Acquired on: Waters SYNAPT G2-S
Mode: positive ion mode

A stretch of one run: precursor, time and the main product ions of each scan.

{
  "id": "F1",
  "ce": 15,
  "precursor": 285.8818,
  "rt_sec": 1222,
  "productMz": [209.873, 210.881, 229.874, 134.947, 209.879, 211.873, 211.902, 172.859, 212.887, 194.881, 112.004, 228.898, 177.880, 195.886],
  "I": [100, 35, 28, 28, 26, 25, 23, 21, 20, 18, 18, 17, 16, 14]
}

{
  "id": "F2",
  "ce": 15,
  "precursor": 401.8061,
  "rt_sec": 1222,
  "productMz": [264.801, 326.798, 268.101, 378.377, 336.862, 346.789, 279.782, 334.985, 268.896, 276.762, 268.875, 280.816, 296.816, 303.800],
  "I": [100, 98, 82, 80, 73, 69, 67, 67, 59, 59, 57, 51, 49, 49]
}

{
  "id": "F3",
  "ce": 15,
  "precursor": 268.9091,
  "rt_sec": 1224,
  "productMz": [252.944, 171.855, 210.885, 132.903, 212.873, 171.870, 107.967, 140.868, 154.876, 255.855, 156.898, 182.923, 251.880, 210.873],
  "I": [100, 86, 86, 84, 78, 74, 52, 52, 52, 48, 45, 45, 45, 43]
}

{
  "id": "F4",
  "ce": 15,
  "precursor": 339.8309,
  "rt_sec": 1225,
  "productMz": [189.849, 188.838, 224.915, 263.769, 297.846, 205.843, 185.831, 231.861, 117.908, 216.925, 234.870, 205.931, 206.823, 217.859],
  "I": [100, 78, 76, 63, 55, 54, 43, 41, 38, 35, 33, 32, 32, 32]
}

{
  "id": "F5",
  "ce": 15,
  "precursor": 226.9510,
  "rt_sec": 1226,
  "productMz": [144.937, 149.902],
  "I": [100, 100]
}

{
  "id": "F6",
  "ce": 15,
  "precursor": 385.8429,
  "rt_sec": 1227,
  "productMz": [286.789, 346.402, 146.173, 255.853, 104.031, 132.079, 306.801, 236.838, 257.853, 281.787, 246.790, 188.152, 235.786, 327.815],
  "I": [100, 99, 94, 93, 78, 55, 52, 49, 46, 43, 41, 37, 37, 37]
}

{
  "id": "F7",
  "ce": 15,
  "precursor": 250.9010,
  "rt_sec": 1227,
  "productMz": [132.903, 184.087, 169.864, 193.191, 161.927, 178.908, 144.865, 166.921, 176.921, 194.902, 150.914, 232.952, 193.977, 203.979],
  "I": [100, 74, 68, 61, 53, 53, 50, 45, 45, 45, 39, 39, 37, 37]
}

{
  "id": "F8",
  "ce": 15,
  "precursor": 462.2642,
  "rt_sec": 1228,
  "productMz": [264.877, 126.023, 338.263, 355.772, 400.810, 369.773, 162.077, 186.892, 115.907, 285.802, 337.245, 185.124, 319.197, 323.778],
  "I": [100, 98, 91, 80, 78, 75, 67, 64, 62, 60, 60, 58, 58, 58]
}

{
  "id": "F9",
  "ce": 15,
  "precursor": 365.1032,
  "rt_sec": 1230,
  "productMz": [289.840, 361.268, 210.897, 189.865, 267.804, 283.798, 350.928, 203.812, 205.858, 311.830, 113.073, 171.867, 191.832, 184.114],
  "I": [100, 90, 65, 56, 50, 49, 43, 41, 38, 38, 37, 37, 35, 32]
}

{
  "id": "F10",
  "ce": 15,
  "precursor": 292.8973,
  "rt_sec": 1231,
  "productMz": [266.880, 171.864, 132.904, 130.076, 212.866, 250.846, 222.123, 209.827, 131.177, 174.899, 196.869, 202.875, 215.826, 134.903],
  "I": [100, 88, 86, 79, 59, 50, 43, 40, 38, 34, 34, 34, 34, 33]
}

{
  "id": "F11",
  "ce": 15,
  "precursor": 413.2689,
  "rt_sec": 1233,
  "productMz": [265.806, 172.891, 352.812, 244.805, 346.654, 267.803, 281.799, 206.849, 304.757, 300.808, 357.804, 266.812, 320.818, 325.755],
  "I": [100, 79, 65, 64, 63, 61, 59, 57, 54, 52, 51, 45, 42, 42]
}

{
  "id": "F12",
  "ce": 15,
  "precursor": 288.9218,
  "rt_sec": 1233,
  "productMz": [203.857, 111.872, 232.874, 207.884, 173.872, 212.873, 187.124, 229.880, 229.251, 251.945, 277.221, 194.882, 145.155, 157.894],
  "I": [100, 88, 63, 62, 55, 54, 52, 52, 45, 43, 42, 40, 38, 38]
}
